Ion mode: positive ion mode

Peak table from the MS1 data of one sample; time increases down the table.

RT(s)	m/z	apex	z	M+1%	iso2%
72	735.072	3.4e1	-	-	-
73	141.016	5.5e1	-	-	-
73	177.037	4.9e1	-	-	-
75	256.077	6.9e1	-	-	-
75	124.039	6.3e1	-	-	-
78	356.151	3.6e1	-	-	-
79	146.089	3.2e1	-	-	-
79	337.083	3.2e1	-	-	-
79	115.037	3.1e1	-	-	-
81	130.965	3.5e1	-	-	-
81	130.041	5.4e1	-	-	-
82	169.033	3.5e1	-	-	-
82	116.069	3.5e1	-	-	-
82	363.004	3.5e1	-	-	-
85	150.055	1.1e2	-	-	-
85	277.026	6.6e1	-	-	-
85	750.033	3.9e1	-	-	-
86	133.029	7.3e1	-	-	-
86	251.064	8.4e1	-	-	-
86	362.007	3.7e1	-	-	-
87	180.050	3.3e1	-	-	-
87	104.051	3.0e1	-	-	-
87	290.080	3.9e1	-	-	-
87	721.069	3.6e1	-	-	-
87	752.051	3.5e1	-	-	-
88	750.043	7.9e1	-	-	-
88	697.130	6.0e1	-	-	-
88	128.950	4.3e1	-	-	-
88	291.058	3.8e1	-	-	-
88	181.046	3.2e1	-	-	-
88	308.513	1.3e2	-	-	-
88	162.020	1.2e2	1	8	-
88	615.164	9.5e1	1	38	-
88	735.081	9.1e1	-	-	-
88	308.590	6.5e1	-	-	-
88	974.202	4.8e1	-	-	-
88	360.992	4.6e1	-	-	-
88	737.081	3.6e1	1	31	-
88	290.076	3.5e1	-	-	-
88	181.041	3.2e1	-	-	-
89	340.073	8.7e1	1	18	-
89	697.122	6.4e1	-	-	-
89	1140.077	3.0e1	-	-	-
89	751.044	5.6e1	-	-	-
89	736.094	3.4e1	-	-	-
90	443.963	4.5e1	-	-	-
91	664.110	7.3e1	-	-	-
91	332.130	3.5e1	-	-	-
93	123.050	2.9e1	-	-	-
96	158.960	7.2e1	-	-	-
96	196.043	3.7e1	-	-	-
98	318.033	4.5e1	-	-	-
99	348.043	8.4e1	-	-	-
99	130.035	1.3e2	-	-	-
99	118.030	7.7e1	-	-	-
99	332.996	6.9e1	-	-	-
99	427.987	5.0e1	-	-	-
100	357.978	4.7e1	-	-	-
100	294.091	4.5e1	-	-	-
101	326.964	7.7e1	-	-	-
101	256.961	4.8e1	-	-	-
101	850.033	4.9e1	1	54	56
102	148.041	1.3e2	-	-	-
102	314.945	4.9e1	-	-	-
102	443.963	1.2e2	1	23	35
102	387.939	9.1e1	-	-	-
102	363.003	8.1e1	-	-	-
102	386.930	7.5e1	-	-	-
102	849.021	3.5e1	-	-	-
102	285.933	3.3e1	-	-	-
103	310.090	1.4e2	1	21	-
103	390.043	3.4e1	-	-	-
103	803.030	2.9e1	-	-	-
103	211.962	8.9e1	-	-	-
104	314.942	3.8e1	-	-	-
104	215.938	3.2e1	-	-	-
105	228.965	9.6e1	-	-	-
107	358.145	9.3e1	-	-	-
109	130.048	6.9e1	-	-	-
109	308.087	5.8e1	-	-	-
109	124.038	3.4e1	-	-	-
109	141.957	1.2e2	-	-	-
109	270.095	4.4e1	-	-	-
109	286.088	4.2e1	-	-	-
110	114.053	3.1e1	-	-	-
111	145.050	3.3e1	-	-	-
112	127.037	3.1e1	-	-	-
112	247.061	3.0e1	-	-	-
112	441.140	2.9e1	-	-	-
112	470.101	1.3e2	-	-	-
112	277.023	3.0e1	-	-	-
113	346.043	4.7e1	-	-	-
113	538.120	4.7e1	-	-	-
114	355.069	6.7e1	-	-	-
114	298.559	3.7e1	-	-	-
114	275.071	3.9e1	-	-	-
114	147.043	3.5e1	-	-	-
115	136.073	8.4e1	-	-	-
115	113.023	6.9e1	-	-	-
115	241.152	4.3e1	-	-	-
115	328.120	4.6e1	-	-	-
118	265.083	5.2e1	-	-	-
118	286.088	4.9e1	-	-	-
119	210.059	6.8e1	-	-	-
119	372.110	6.5e1	-	-	-
119	176.033	4.2e1	-	-	-
121	473.202	8.5e1	-	-	-
121	186.953	4.6e1	-	-	-
121	138.090	8.5e1	-	-	-
121	186.956	3.8e1	-	-	-
122	412.153	1.1e2	1	26	-
122	143.032	4.2e1	-	-	-
122	305.087	3.7e1	-	-	-
123	116.069	9.2e1	-	-	-
123	148.051	8.1e1	-	-	-
123	152.055	4.2e1	-	-	-
123	313.032	3.2e1	-	-	-
123	149.044	4.9e1	-	-	-
123	180.065	4.1e1	-	-	-
124	392.103	3.9e1	-	-	-
124	133.105	3.5e1	-	-	-
125	374.081	3.4e1	-	-	-
125	308.085	3.0e1	-	-	-
126	158.002	7.7e1	-	-	-
126	345.127	6.8e1	-	-	-
127	130.010	3.6e1	-	-	-
128	158.960	1.4e2	1	12	-
128	186.956	5.8e1	-	-	-
128	102.014	3.0e1	-	-	-
129	113.962	1.2e2	-	-	-
129	130.965	8.5e1	-	-	-
131	342.132	9.5e1	-	-	-
131	128.950	6.0e1	-	-	-
131	130.006	3.9e1	-	-	-
132	158.000	9.0e1	-	-	-
133	332.052	1.2e2	-	-	-
133	590.026	1.0e2	-	-	-
133	722.056	5.8e1	-	-	-
133	693.105	3.3e1	-	-	-
133	350.013	3.0e1	-	-	-
133	707.091	3.0e1	-	-	-
134	1093.107	8.1e1	-	-	-
134	764.117	5.5e1	-	-	-
134	316.994	4.0e1	-	-	-
134	1413.248	1.4e2	-	-	-
134	1144.111	1.1e2	-	-	-
134	1467.170	1.0e2	1	70	58
134	705.096	9.9e1	-	-	-
134	931.052	7.6e1	1	50	53
134	851.094	7.0e1	-	-	-
134	1466.159	6.2e1	-	-	-
134	456.146	5.9e1	-	-	-
134	1430.260	5.2e1	-	-	-
134	1137.170	5.1e1	-	-	-
134	1174.062	4.9e1	-	-	-
134	1517.165	4.7e1	-	-	-
134	785.051	3.8e1	-	-	-
134	1066.149	3.7e1	-	-	-
135	1144.099	1.2e2	-	-	-
135	132.378	9.6e1	-	-	-
135	587.185	7.7e1	-	-	-
135	1547.117	7.7e1	-	-	-
135	145.049	7.5e1	-	-	-
135	1786.302	6.3e1	-	-	-
135	1787.281	4.8e1	1	133	-
135	1416.247	4.4e1	-	-	-
135	276.088	4.3e1	-	-	-
135	1304.110	4.3e1	1	43	-
135	1546.137	3.5e1	-	-	-
135	1511.247	3.3e1	-	-	-
135	1493.186	9.2e1	1	82	75
135	609.083	7.4e1	-	-	-
135	1146.106	4.8e1	-	-	-
135	684.171	4.8e1	-	-	-
135	479.050	3.7e1	-	-	-
135	801.020	3.6e1	-	-	-
136	590.017	1.1e2	-	-	-
136	720.056	9.2e1	-	-	-
136	723.055	4.8e1	-	-	-
136	412.000	4.7e1	-	-	-
136	276.084	3.9e1	-	-	-
136	412.003	5.7e1	-	-	-
136	316.077	5.2e1	-	-	-
137	692.096	5.7e1	-	-	-
137	426.971	5.0e1	-	-	-
137	458.951	3.2e1	-	-	-
137	350.009	3.1e1	-	-	-
137	318.054	1.1e2	-	-	-
138	426.966	3.5e1	-	-	-
140	286.136	6.8e1	-	-	-
141	111.017	3.6e1	-	-	-
142	224.072	3.3e1	-	-	-
143	186.953	5.4e1	-	-	-
145	568.158	8.1e1	-	-	-
145	117.035	4.1e1	-	-	-
145	208.055	3.0e1	-	-	-
146	192.064	7.4e1	-	-	-
146	186.958	5.0e1	-	-	-
146	164.067	1.3e2	-	-	-
147	141.957	1.0e2	-	-	-
147	322.112	5.6e1	-	-	-
147	125.021	8.1e1	-	-	-
148	111.039	5.9e1	-	-	-
149	391.080	1.4e2	-	-	-
149	143.033	7.6e1	1	5	-
152	311.069	1.2e2	-	-	-
152	327.042	9.6e1	-	-	-
152	334.145	3.9e1	-	-	-
152	342.000	6.7e1	-	-	-
152	109.027	5.8e1	-	-	-
152	223.047	4.9e1	-	-	-
153	385.100	6.4e1	1	29	-
154	167.088	9.4e1	-	-	-
155	178.046	6.1e1	-	-	-
155	131.048	3.7e1	-	-	-
158	358.079	5.6e1	-	-	-
158	342.109	3.5e1	-	-	-
158	358.085	7.0e1	-	-	-
159	158.079	1.2e2	1	12	-
159	370.999	8.3e1	-	-	-
159	112.075	3.2e1	-	-	-
159	369.993	1.4e2	-	-	-
159	137.020	4.1e1	-	-	-
159	195.121	3.5e1	-	-	-
160	127.038	4.8e1	-	-	-
160	349.019	3.7e1	-	-	-
160	252.063	3.7e1	-	-	-
161	162.058	6.9e1	-	-	-
161	194.084	8.9e1	-	-	-
161	132.084	4.7e1	-	-	-
162	111.020	3.6e1	-	-	-
164	282.970	5.2e1	-	-	-
166	415.112	4.8e1	1	34	-
168	154.984	3.0e1	-	-	-
169	453.053	8.2e1	-	-	-
170	174.967	3.6e1	-	-	-
176	361.022	1.1e2	-	-	-
176	441.986	7.8e1	-	-	-
176	362.030	7.2e1	-	-	-
177	437.148	1.1e2	-	-	-
179	130.965	8.3e1	1	11	-
180	128.950	6.7e1	-	-	-
181	310.156	4.4e1	2	40	-
182	130.063	5.0e1	-	-	-
185	477.973	7.9e1	-	-	-
185	474.969	8.9e1	-	-	-
185	132.046	8.3e1	-	-	-
186	196.042	4.5e1	-	-	-
186	114.037	3.5e1	-	-	-
187	268.098	3.2e1	-	-	-
187	392.139	7.1e1	1	21	-
189	349.103	4.4e1	-	-	-
189	117.090	3.5e1	-	-	-
189	265.080	3.0e1	-	-	-
189	332.024	3.0e1	-	-	-
189	250.143	1.2e2	-	-	-
189	235.141	9.2e1	-	-	-
191	186.954	6.6e1	-	-	-
192	445.115	6.5e1	-	-	-
196	141.957	9.6e1	1	13	-
196	405.099	4.2e1	-	-	-
197	102.012	4.2e1	-	-	-
198	186.955	5.7e1	-	-	-
199	128.952	6.2e1	-	-	-
200	550.026	6.4e1	-	-	-
200	438.112	3.8e1	-	-	-
200	436.131	3.1e1	-	-	-
201	753.074	7.4e1	-	-	-
201	306.021	4.8e1	-	-	-
201	467.061	1.1e2	-	-	-
201	737.207	8.6e1	-	-	-
201	185.120	8.5e1	-	-	-
201	368.100	7.7e1	-	-	-
201	336.110	6.7e1	-	-	-
201	996.090	6.0e1	-	-	-
201	138.127	4.4e1	-	-	-
201	496.108	3.9e1	-	-	-
201	543.214	3.8e1	-	-	-
201	873.072	3.4e1	-	-	-
201	1000.097	3.1e1	-	-	-
201	911.240	3.0e1	-	-	-
202	871.083	1.1e2	-	-	-
202	209.053	1.1e2	-	-	-
202	504.984	9.1e1	-	-	-
202	499.166	8.2e1	-	-	-
202	950.035	7.9e1	-	-	-
202	393.064	7.3e1	1	22	-
202	239.043	6.5e1	-	-	-
202	501.976	4.3e1	-	-	-
202	352.084	4.3e1	-	-	-
202	407.054	4.2e1	-	-	-
202	401.098	5.8e1	-	-	-
202	259.119	5.1e1	-	-	-
203	506.976	3.8e1	-	-	-
203	355.090	3.2e1	-	-	-
205	233.982	3.8e1	-	-	-
205	325.045	3.6e1	-	-	-
206	225.073	1.2e2	-	-	-
206	440.032	9.4e1	1	37	-
206	353.999	7.9e1	-	-	-
207	154.987	3.1e1	-	-	-
208	130.006	5.0e1	-	-	-
209	369.111	9.3e1	-	-	-
212	307.173	4.5e1	-	-	-
213	757.202	4.4e1	1	56	-
216	186.955	7.5e1	-	-	-
217	539.117	5.2e1	-	-	-
218	130.965	8.0e1	-	-	-
219	186.955	6.4e1	-	-	-
219	102.011	4.2e1	-	-	-
221	125.020	7.1e1	-	-	-
223	141.957	9.1e1	-	-	-
224	440.141	7.6e1	1	32	-
225	356.112	1.2e2	1	28	-
225	422.134	5.6e1	-	-	-
225	409.024	8.3e1	1	39	-
225	489.987	6.6e1	-	-	-
225	176.055	5.1e1	1	10	-
225	210.058	4.1e1	-	-	-
225	1137.287	3.2e1	1	53	-
226	397.021	1.3e2	-	-	-
226	477.986	1.2e2	-	-	-
226	344.112	1.1e2	-	-	-
226	369.108	9.7e1	-	-	-
226	479.991	3.2e1	-	-	-
229	667.101	4.2e1	-	-	-
229	405.157	4.1e1	-	-	-
230	673.115	1.3e2	-	-	-
230	409.104	1.2e2	-	-	-
230	175.035	8.9e1	-	-	-
230	174.967	6.7e1	-	-	-
230	418.165	5.7e1	-	-	-
230	811.189	5.0e1	-	-	-
230	797.206	4.5e1	-	-	-
230	425.075	1.2e2	-	-	-
230	826.152	1.0e2	-	-	-
230	233.080	6.9e1	-	-	-
230	373.112	5.3e1	-	-	-
230	325.107	4.9e1	-	-	-
232	308.109	5.6e1	-	-	-
232	531.985	5.1e1	-	-	-
232	381.106	4.8e1	-	-	-
232	421.100	4.3e1	-	-	-
233	558.182	1.2e2	-	-	-
233	423.072	1.1e2	-	-	-
233	479.070	8.7e1	-	-	-
233	534.989	7.9e1	-	-	-
233	383.113	7.4e1	1	36	48
233	415.110	6.4e1	-	-	-
233	536.986	3.0e1	-	-	-
233	382.092	7.1e1	-	-	-
233	219.055	5.4e1	-	-	-
234	355.170	7.1e1	-	-	-
236	130.964	8.1e1	-	-	-
237	111.982	3.2e1	-	-	-
237	102.009	3.5e1	-	-	-
237	741.212	3.3e1	-	-	-
238	409.105	6.9e1	-	-	-
238	432.186	5.2e1	-	-	-
238	418.167	9.0e1	-	-	-
238	411.081	8.2e1	-	-	-
238	611.154	8.1e1	-	-	-
238	224.066	7.4e1	-	-	-
239	441.042	1.1e2	-	-	-
239	425.079	9.5e1	-	-	-
239	386.115	7.5e1	-	-	-
239	341.130	3.7e1	-	-	-
239	626.206	3.0e1	-	-	-
239	530.206	5.0e1	-	-	-
240	1257.350	5.1e1	-	-	-
240	538.179	8.5e1	-	-	-
240	387.194	4.7e1	-	-	-
240	208.142	3.1e1	-	-	-
242	354.115	3.0e1	-	-	-
243	432.267	5.0e1	-	-	-
244	379.090	6.2e1	-	-	-
245	460.152	3.8e1	-	-	-
246	757.207	6.4e1	-	-	-
247	102.012	4.8e1	-	-	-
247	268.077	3.8e1	-	-	-
247	111.982	3.5e1	-	-	-
248	182.969	3.2e1	-	-	-
249	154.989	3.8e1	-	-	-
250	699.118	4.7e1	2	56	-
250	207.063	6.1e1	-	-	-
252	476.296	3.5e1	-	-	-
253	182.973	3.1e1	-	-	-
255	648.066	8.6e1	-	-	-
255	434.113	7.5e1	-	-	-
255	617.142	3.1e1	-	-	-
256	487.025	3.6e1	-	-	-
256	162.053	1.2e2	-	-	-
256	340.154	5.4e1	-	-	-
256	971.196	3.0e1	-	-	-
256	417.068	3.0e1	-	-	-
257	127.038	3.7e1	-	-	-
258	102.015	4.0e1	-	-	-
259	519.184	4.6e1	-	-	-
260	537.194	3.0e1	-	-	-
260	235.618	9.2e1	-	-	-
